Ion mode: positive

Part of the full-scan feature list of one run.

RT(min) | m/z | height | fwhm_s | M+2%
17.42 | 406.321 | 4.8e1 | 6 | -
17.42 | 215.119 | 3.9e1 | 5 | -
17.43 | 598.514 | 1.5e2 | 8 | -
17.43 | 498.388 | 1.4e2 | 6 | -
17.43 | 687.582 | 1.0e2 | 2 | -
17.43 | 676.638 | 1.0e2 | 6 | -
17.43 | 740.630 | 8.9e1 | 5 | -
17.43 | 730.689 | 5.8e1 | 4 | -
17.43 | 745.583 | 5.6e1 | 4 | -
17.43 | 354.275 | 5.0e1 | 8 | -
17.44 | 575.489 | 1.6e2 | 4 | -
17.44 | 860.656 | 1.3e2 | 7 | -
17.44 | 483.432 | 1.3e2 | 5 | -
17.44 | 532.461 | 1.3e2 | 7 | -
17.44 | 643.532 | 1.2e2 | 14 | -
17.44 | 653.545 | 1.1e2 | 3 | -
17.44 | 865.621 | 9.1e1 | 5 | -
17.44 | 497.373 | 8.2e1 | 12 | -
17.44 | 714.565 | 8.1e1 | 5 | -
17.44 | 486.380 | 8.0e1 | 8 | -
17.44 | 512.494 | 8.0e1 | 14 | -
17.44 | 624.628 | 7.8e1 | 4 | -
17.44 | 394.330 | 7.5e1 | 4 | -
17.45 | 467.412 | 1.6e2 | 5 | -
17.45 | 563.506 | 1.5e2 | 9 | -
17.45 | 518.436 | 1.4e2 | 19 | -
17.45 | 466.410 | 1.1e2 | 9 | -
17.45 | 719.538 | 6.8e1 | 4 | -
17.45 | 790.583 | 6.4e1 | 9 | -
17.45 | 723.603 | 6.2e1 | 4 | -
17.45 | 755.623 | 6.0e1 | 6 | -
17.45 | 426.380 | 5.7e1 | 9 | -
17.45 | 673.571 | 1.2e2 | 6 | -
17.45 | 821.587 | 1.1e2 | 6 | -
17.45 | 409.341 | 1.0e2 | 24 | -
17.45 | 706.688 | 7.0e1 | 5 | -
17.45 | 741.603 | 7.0e1 | 10 | -
17.45 | 830.651 | 6.1e1 | 7 | -
17.45 | 413.363 | 5.1e1 | 5 | -
17.45 | 367.302 | 4.9e1 | 4 | -
17.46 | 659.531 | 1.6e2 | 6 | -
17.46 | 640.559 | 1.4e2 | 4 | -
17.46 | 366.308 | 1.0e2 | 5 | -
17.46 | 747.556 | 7.5e1 | 3 | -
17.46 | 737.562 | 7.4e1 | 4 | -
17.46 | 719.552 | 6.9e1 | 10 | -
17.46 | 904.700 | 6.5e1 | 4 | -
17.47 | 508.445 | 1.4e2 | 5 | -
17.47 | 657.544 | 1.4e2 | 6 | -
17.47 | 713.586 | 1.1e2 | 7 | -
17.47 | 777.559 | 1.0e2 | 4 | -
17.47 | 582.581 | 1.0e2 | 5 | -
17.47 | 417.304 | 1.0e2 | 6 | -
17.47 | 746.571 | 9.7e1 | 3 | -
17.47 | 457.347 | 7.5e1 | 6 | -
17.47 | 514.409 | 7.4e1 | 4 | -
17.47 | 512.503 | 7.1e1 | 5 | -
17.47 | 822.600 | 6.1e1 | 3 | -
17.47 | 920.711 | 3.8e1 | 4 | -
17.48 | 647.562 | 1.5e2 | 3 | -
17.48 | 679.578 | 1.1e2 | 6 | -
17.48 | 526.510 | 9.5e1 | 10 | -
17.48 | 788.600 | 6.2e1 | 4 | -
17.48 | 610.172 | 5.9e1 | 10 | -
17.48 | 787.618 | 5.5e1 | 3 | -
17.49 | 523.477 | 1.5e2 | 8 | -
17.49 | 561.488 | 1.4e2 | 3 | -
17.49 | 733.546 | 1.3e2 | 7 | -
17.49 | 335.272 | 1.1e2 | 26 | -
17.49 | 611.509 | 1.1e2 | 3 | -
17.49 | 455.401 | 9.9e1 | 5 | -
17.49 | 554.545 | 9.4e1 | 6 | -
17.49 | 708.502 | 7.5e1 | 5 | -
17.49 | 458.350 | 5.0e1 | 4 | -
17.49 | 811.662 | 4.5e1 | 6 | -
17.50 | 515.418 | 1.6e2 | 13 | -
17.50 | 672.567 | 1.6e2 | 4 | -
17.50 | 651.531 | 8.7e1 | 8 | -
17.50 | 756.642 | 7.6e1 | 6 | -
17.50 | 411.348 | 7.2e1 | 4 | -
17.50 | 749.533 | 7.1e1 | 7 | -
17.50 | 472.363 | 5.6e1 | 6 | -
17.50 | 708.704 | 4.8e1 | 5 | -
17.50 | 599.508 | 1.5e2 | 15 | -
17.50 | 689.531 | 1.4e2 | 10 | -
17.50 | 613.501 | 1.4e2 | 3 | -
17.50 | 497.449 | 1.2e2 | 6 | -
17.50 | 742.588 | 9.2e1 | 3 | -
17.50 | 371.264 | 7.9e1 | 5 | -
17.50 | 747.543 | 6.8e1 | 3 | -
17.50 | 772.225 | 6.3e1 | 18 | -
17.51 | 546.465 | 1.4e2 | 12 | -
17.51 | 701.577 | 1.2e2 | 10 | -
17.51 | 452.386 | 1.2e2 | 7 | -
17.51 | 789.609 | 5.5e1 | 4 | -
17.52 | 396.327 | 1.4e2 | 5 | -
17.52 | 667.545 | 1.1e2 | 6 | -
17.52 | 424.350 | 1.1e2 | 3 | -
17.52 | 688.185 | 9.1e1 | 10 | -
17.52 | 525.401 | 8.8e1 | 3 | -
17.52 | 540.533 | 8.7e1 | 5 | -
17.52 | 744.575 | 7.6e1 | 10 | -
17.52 | 394.326 | 7.2e1 | 4 | -
17.52 | 786.624 | 7.1e1 | 11 | -
17.52 | 420.329 | 5.9e1 | 4 | -
17.52 | 427.383 | 5.5e1 | 12 | -
17.52 | 780.652 | 4.9e1 | 4 | -
17.52 | 336.281 | 4.5e1 | 5 | -
17.53 | 524.483 | 1.6e2 | 4 | -
17.53 | 625.516 | 1.2e2 | 3 | -
17.53 | 705.522 | 1.0e2 | 5 | -
17.53 | 425.360 | 1.0e2 | 4 | -
17.53 | 653.524 | 9.1e1 | 5 | -
17.53 | 732.562 | 7.7e1 | 6 | -
17.53 | 727.602 | 7.5e1 | 8 | -
17.53 | 817.625 | 5.8e1 | 4 | -
17.53 | 773.230 | 5.8e1 | 13 | -
17.53 | 336.288 | 4.8e1 | 5 | -
17.53 | 762.204 | 4.6e1 | 8 | -
17.54 | 544.449 | 1.2e2 | 7 | -
17.54 | 690.653 | 1.0e2 | 6 | -
17.54 | 746.551 | 9.1e1 | 4 | -
17.54 | 723.587 | 6.9e1 | 3 | -
17.54 | 774.225 | 4.8e1 | 8 | -
17.55 | 658.508 | 1.6e2 | 7 | -
17.55 | 668.558 | 1.1e2 | 5 | -
17.55 | 379.295 | 1.1e2 | 8 | -
17.55 | 456.408 | 5.9e1 | 8 | -
17.55 | 434.347 | 5.3e1 | 5 | -
17.55 | 523.379 | 5.1e1 | 5 | -
17.55 | 574.493 | 1.6e2 | 6 | -
17.55 | 635.556 | 1.4e2 | 4 | -
17.55 | 688.634 | 9.6e1 | 4 | -
17.55 | 717.561 | 8.5e1 | 3 | -
17.55 | 422.351 | 7.7e1 | 11 | -
17.55 | 730.574 | 7.5e1 | 8 | -
17.56 | 401.282 | 1.6e2 | 3 | -
17.56 | 526.417 | 1.5e2 | 4 | -
17.56 | 467.415 | 1.5e2 | 7 | -
17.56 | 670.560 | 1.5e2 | 15 | -
17.56 | 532.449 | 1.4e2 | 9 | -
17.56 | 541.441 | 1.4e2 | 4 | -
17.56 | 560.480 | 1.3e2 | 3 | -
17.56 | 683.565 | 1.0e2 | 5 | -
17.56 | 432.332 | 4.5e1 | 6 | -
17.56 | 352.291 | 4.3e1 | 6 | -
17.56 | 983.819 | 4.2e1 | 4 | -
17.57 | 511.480 | 1.2e2 | 4 | -
17.57 | 676.631 | 1.1e2 | 5 | -
17.57 | 273.162 | 1.1e2 | 32 | -
17.57 | 731.578 | 8.4e1 | 5 | -
17.57 | 420.335 | 6.1e1 | 7 | -
17.58 | 587.493 | 1.6e2 | 3 | -
17.58 | 639.528 | 1.5e2 | 10 | -
17.58 | 655.537 | 1.4e2 | 20 | -
17.58 | 664.650 | 1.0e2 | 9 | -
17.58 | 711.585 | 8.6e1 | 4 | -
17.58 | 474.377 | 7.8e1 | 10 | -
17.58 | 692.676 | 7.6e1 | 4 | -
17.58 | 383.319 | 4.7e1 | 2 | -
17.59 | 698.583 | 1.5e2 | 3 | -
17.59 | 577.507 | 1.4e2 | 5 | -
17.59 | 664.627 | 1.2e2 | 6 | -
17.59 | 657.548 | 1.2e2 | 4 | -
17.59 | 457.342 | 7.3e1 | 7 | -
17.59 | 472.364 | 5.5e1 | 5 | -
17.59 | 354.282 | 4.1e1 | 4 | -
17.60 | 558.466 | 1.5e2 | 30 | -
17.60 | 464.401 | 1.3e2 | 6 | -
17.60 | 703.541 | 1.2e2 | 9 | -
17.60 | 696.588 | 1.0e2 | 14 | -
17.60 | 723.596 | 6.5e1 | 4 | -
17.60 | 759.588 | 5.6e1 | 5 | -
17.60 | 745.564 | 5.2e1 | 7 | -
17.60 | 802.636 | 4.3e1 | 9 | -
17.61 | 725.604 | 8.4e1 | 10 | -
17.61 | 409.339 | 8.4e1 | 6 | -
17.61 | 790.597 | 6.0e1 | 8 | -
17.61 | 789.587 | 5.4e1 | 5 | -
17.61 | 145.984 | 4.6e1 | 2 | -
17.61 | 273.160 | 1.3e2 | 17 | -
17.61 | 663.463 | 9.1e1 | 6 | -
17.61 | 313.230 | 8.8e1 | 25 | -
17.61 | 525.408 | 8.0e1 | 5 | -
17.61 | 402.284 | 6.0e1 | 11 | -
17.61 | 436.371 | 5.6e1 | 7 | -
17.62 | 656.547 | 1.5e2 | 4 | -
17.62 | 514.417 | 1.0e2 | 8 | -
17.62 | 359.229 | 5.1e1 | 5 | -
17.63 | 660.605 | 1.4e2 | 7 | -
17.63 | 478.417 | 1.2e2 | 6 | -
17.63 | 668.568 | 1.0e2 | 4 | -
17.64 | 425.363 | 1.1e2 | 7 | -
17.64 | 539.510 | 1.1e2 | 10 | -
17.64 | 358.256 | 4.8e1 | 4 | -
17.65 | 659.542 | 1.4e2 | 4 | -
17.65 | 701.566 | 1.2e2 | 6 | -
17.65 | 727.608 | 1.1e2 | 5 | -
17.66 | 667.553 | 1.0e2 | 4 | -
17.66 | 746.565 | 9.1e1 | 4 | -
17.66 | 710.583 | 8.7e1 | 5 | -
17.66 | 774.219 | 5.7e1 | 7 | -
17.66 | 505.304 | 4.0e1 | 2 | -
17.66 | 602.518 | 1.6e2 | 5 | -
17.66 | 506.436 | 1.6e2 | 19 | -
17.66 | 613.507 | 1.5e2 | 15 | -
17.66 | 790.237 | 1.4e2 | 3 | 63
17.66 | 429.309 | 1.4e2 | 42 | -
17.66 | 625.525 | 1.2e2 | 3 | -
17.66 | 657.533 | 1.0e2 | 4 | -
17.66 | 488.385 | 9.6e1 | 7 | -
17.66 | 394.329 | 8.3e1 | 9 | -
17.66 | 761.581 | 5.9e1 | 9 | -
17.67 | 662.624 | 1.5e2 | 8 | -
17.67 | 575.511 | 1.4e2 | 5 | -
17.67 | 671.544 | 1.3e2 | 5 | -
17.67 | 466.404 | 1.2e2 | 29 | -
17.67 | 728.599 | 1.1e2 | 9 | -
17.67 | 733.551 | 1.0e2 | 15 | -
17.67 | 511.381 | 7.7e1 | 6 | -
17.67 | 708.521 | 7.1e1 | 4 | -
17.67 | 394.335 | 6.6e1 | 4 | -
17.67 | 383.326 | 6.5e1 | 11 | -
17.67 | 736.591 | 5.0e1 | 5 | -
17.67 | 1037.865 | 4.3e1 | 3 | -
17.67 | 327.245 | 3.9e1 | 5 | -
17.68 | 633.552 | 1.6e2 | 6 | -
17.68 | 534.472 | 1.5e2 | 11 | -
17.68 | 504.418 | 1.1e2 | 9 | -
17.68 | 754.626 | 8.4e1 | 8 | -
17.68 | 717.552 | 7.2e1 | 6 | -
17.68 | 635.410 | 4.2e1 | 5 | -
17.69 | 705.532 | 1.2e2 | 5 | -
17.69 | 669.554 | 1.1e2 | 6 | -
17.69 | 476.391 | 1.0e2 | 5 | -
17.69 | 704.549 | 9.8e1 | 7 | -
17.69 | 759.575 | 5.5e1 | 4 | -
17.69 | 426.386 | 5.0e1 | 4 | -
17.70 | 574.497 | 1.6e2 | 7 | -
17.70 | 647.560 | 1.6e2 | 9 | -
17.70 | 455.381 | 1.5e2 | 8 | -
17.70 | 712.594 | 1.4e2 | 10 | -
17.71 | 598.508 | 1.5e2 | 7 | -
17.71 | 544.456 | 1.3e2 | 30 | -
17.71 | 687.563 | 1.1e2 | 7 | -
17.71 | 650.638 | 1.1e2 | 5 | -
17.71 | 471.357 | 1.0e2 | 7 | -
17.71 | 379.293 | 8.8e1 | 12 | -
17.71 | 391.283 | 8.6e1 | 8 | -
17.71 | 483.361 | 7.9e1 | 15 | -
17.71 | 729.573 | 6.9e1 | 4 | -
17.71 | 500.400 | 6.9e1 | 6 | -
17.71 | 420.328 | 6.4e1 | 10 | -
17.71 | 741.623 | 6.4e1 | 3 | -
17.71 | 755.612 | 6.3e1 | 11 | -
17.71 | 367.311 | 5.8e1 | 19 | -
17.71 | 1039.878 | 5.2e1 | 8 | -
17.71 | 860.683 | 4.5e1 | 8 | -
17.72 | 407.325 | 1.6e2 | 44 | -
17.72 | 684.576 | 1.5e2 | 9 | -
17.72 | 702.533 | 1.4e2 | 6 | -
17.72 | 539.509 | 1.2e2 | 6 | -
17.72 | 490.408 | 1.2e2 | 15 | -
17.72 | 431.321 | 1.2e2 | 6 | -
17.72 | 721.556 | 1.0e2 | 4 | -
17.72 | 624.627 | 9.9e1 | 5 | -
17.72 | 462.378 | 8.7e1 | 14 | -
17.72 | 474.378 | 8.5e1 | 8 | -
17.72 | 704.675 | 7.9e1 | 7 | -
17.72 | 427.386 | 6.9e1 | 5 | -
17.72 | 413.265 | 5.6e1 | 4 | -
17.72 | 354.283 | 4.9e1 | 3 | -
17.72 | 985.848 | 4.8e1 | 4 | -
17.72 | 575.503 | 1.5e2 | 3 | -
17.72 | 703.547 | 1.3e2 | 11 | -
17.72 | 424.354 | 1.2e2 | 16 | -
17.72 | 726.614 | 1.1e2 | 18 | -
17.72 | 448.358 | 6.8e1 | 7 | -
17.72 | 413.368 | 5.1e1 | 7 | -
17.73 | 560.486 | 1.6e2 | 10 | -
17.73 | 698.590 | 1.6e2 | 11 | -
17.73 | 518.439 | 1.5e2 | 6 | -
17.73 | 685.554 | 1.3e2 | 7 | -
17.73 | 539.421 | 1.3e2 | 5 | -
17.73 | 643.533 | 1.2e2 | 10 | -
17.73 | 582.476 | 1.0e2 | 6 | -
17.73 | 525.405 | 9.7e1 | 8 | -
17.73 | 702.676 | 5.8e1 | 5 | -
17.73 | 784.639 | 4.7e1 | 5 | -
17.73 | 789.609 | 4.5e1 | 5 | -
17.74 | 459.347 | 1.5e2 | 8 | -
17.74 | 494.438 | 1.4e2 | 23 | -
17.74 | 634.611 | 1.4e2 | 4 | -
17.74 | 512.401 | 1.3e2 | 8 | -
17.74 | 525.491 | 1.2e2 | 9 | -
17.74 | 596.594 | 1.1e2 | 5 | -
17.74 | 217.100 | 1.0e2 | 29 | -
17.74 | 732.558 | 7.6e1 | 3 | -
17.74 | 744.578 | 7.4e1 | 5 | -
17.74 | 688.664 | 6.2e1 | 5 | -
17.74 | 444.329 | 6.1e1 | 12 | -
17.74 | 229.134 | 5.0e1 | 10 | -
17.74 | 945.774 | 4.6e1 | 3 | -
17.75 | 701.561 | 1.6e2 | 3 | -
17.75 | 602.526 | 1.5e2 | 6 | -
17.75 | 618.567 | 1.5e2 | 3 | -
17.75 | 504.424 | 1.4e2 | 13 | -
17.75 | 591.537 | 1.4e2 | 5 | -
17.75 | 409.343 | 1.3e2 | 6 | -
17.75 | 397.336 | 1.2e2 | 31 | -
17.75 | 554.546 | 1.2e2 | 5 | -
17.75 | 526.510 | 1.0e2 | 11 | -
17.75 | 470.439 | 8.1e1 | 3 | -
17.75 | 436.363 | 7.3e1 | 7 | -
17.75 | 368.293 | 5.7e1 | 6 | -
17.75 | 349.282 | 4.3e1 | 6 | -
17.76 | 419.323 | 1.6e2 | 19 | -
17.76 | 447.352 | 1.6e2 | 19 | -
17.76 | 612.519 | 1.5e2 | 7 | -
17.76 | 629.521 | 1.5e2 | 7 | -
17.76 | 429.314 | 1.3e2 | 7 | -
17.76 | 659.517 | 1.3e2 | 4 | -
17.76 | 626.532 | 1.2e2 | 6 | -
17.76 | 655.543 | 1.2e2 | 4 | -
17.76 | 409.339 | 1.2e2 | 7 | -
17.76 | 516.424 | 1.1e2 | 27 | -
17.76 | 476.400 | 1.1e2 | 4 | -
17.76 | 610.173 | 7.1e1 | 8 | -
17.77 | 396.325 | 1.5e2 | 16 | -
17.77 | 480.425 | 1.4e2 | 6 | -
17.77 | 443.325 | 1.4e2 | 19 | -
17.77 | 431.325 | 1.2e2 | 4 | -
17.77 | 540.435 | 1.2e2 | 8 | -
17.77 | 669.553 | 1.1e2 | 3 | -
17.77 | 395.329 | 1.1e2 | 11 | -
17.77 | 678.678 | 7.6e1 | 6 | -
17.77 | 692.691 | 6.8e1 | 4 | -
17.77 | 381.315 | 6.8e1 | 5 | -
17.77 | 611.182 | 5.1e1 | 3 | -
17.77 | 546.468 | 1.6e2 | 13 | -
17.77 | 565.521 | 1.5e2 | 3 | -
17.77 | 497.458 | 1.3e2 | 14 | -
17.77 | 439.383 | 1.3e2 | 16 | -
17.77 | 636.621 | 1.3e2 | 4 | -
17.77 | 657.546 | 1.2e2 | 6 | -
17.77 | 746.570 | 9.5e1 | 5 | -
17.78 | 421.339 | 1.6e2 | 14 | -
17.78 | 527.843 | 1.5e2 | 3 | -
17.78 | 435.355 | 1.4e2 | 37 | -
17.78 | 511.480 | 1.3e2 | 4 | -
17.78 | 433.340 | 1.3e2 | 26 | -
17.78 | 478.412 | 1.3e2 | 3 | -
17.78 | 492.424 | 1.2e2 | 9 | -
17.78 | 568.464 | 1.1e2 | 4 | -
17.78 | 502.408 | 1.1e2 | 8 | -
17.78 | 393.311 | 8.8e1 | 4 | -
17.78 | 688.524 | 6.8e1 | 4 | -
17.78 | 215.123 | 5.7e1 | 11 | -
17.78 | 354.279 | 4.6e1 | 3 | -
17.79 | 411.352 | 1.0e2 | 8 | -
17.79 | 457.341 | 8.4e1 | 3 | -
17.81 | 445.784 | 9.7e1 | 3 | -
17.82 | 175.982 | 1.4e2 | 3 | -
17.82 | 104.007 | 1.2e2 | 2 | -
17.82 | 103.011 | 7.9e1 | 3 | -
17.83 | 249.875 | 1.2e2 | 3 | -
17.83 | 137.964 | 7.6e1 | 4 | -
17.83 | 290.848 | 6.9e1 | 3 | -
17.84 | 148.933 | 8.1e1 | 2 | -
17.84 | 170.961 | 5.5e1 | 3 | -
17.85 | 284.830 | 1.1e2 | 2 | -
17.86 | 300.887 | 1.2e2 | 5 | -
17.86 | 130.007 | 1.1e2 | 11 | -
17.86 | 165.982 | 6.7e1 | 8 | -
17.86 | 410.757 | 4.4e1 | 3 | -
17.87 | 199.981 | 6.4e1 | 5 | -
17.87 | 291.851 | 5.4e1 | 4 | -
17.87 | 282.900 | 3.9e1 | 4 | -
17.88 | 158.001 | 1.2e2 | 16 | -
17.88 | 139.986 | 5.3e1 | 3 | -
17.88 | 163.991 | 5.0e1 | 9 | -
17.88 | 253.837 | 4.6e1 | 6 | -
17.88 | 285.853 | 1.4e2 | 3 | -
17.88 | 306.863 | 5.7e1 | 5 | -
17.89 | 192.973 | 6.6e1 | 6 | -
17.89 | 152.951 | 6.0e1 | 7 | -
17.89 | 404.779 | 5.3e1 | 5 | -
17.89 | 163.989 | 5.2e1 | 8 | -
17.89 | 301.885 | 4.8e1 | 8 | -
17.89 | 109.019 | 4.4e1 | 11 | -
17.90 | 169.976 | 1.1e2 | 14 | -
17.90 | 275.882 | 8.1e1 | 4 | -
17.90 | 199.984 | 5.9e1 | 4 | -
17.91 | 277.859 | 7.6e1 | 9 | -
17.91 | 110.518 | 6.8e1 | 14 | -
17.91 | 270.885 | 5.6e1 | 10 | -
17.91 | 152.954 | 5.3e1 | 6 | -
17.92 | 147.967 | 1.0e2 | 13 | -
17.92 | 156.969 | 9.8e1 | 16 | -
17.92 | 105.961 | 7.7e1 | 10 | -
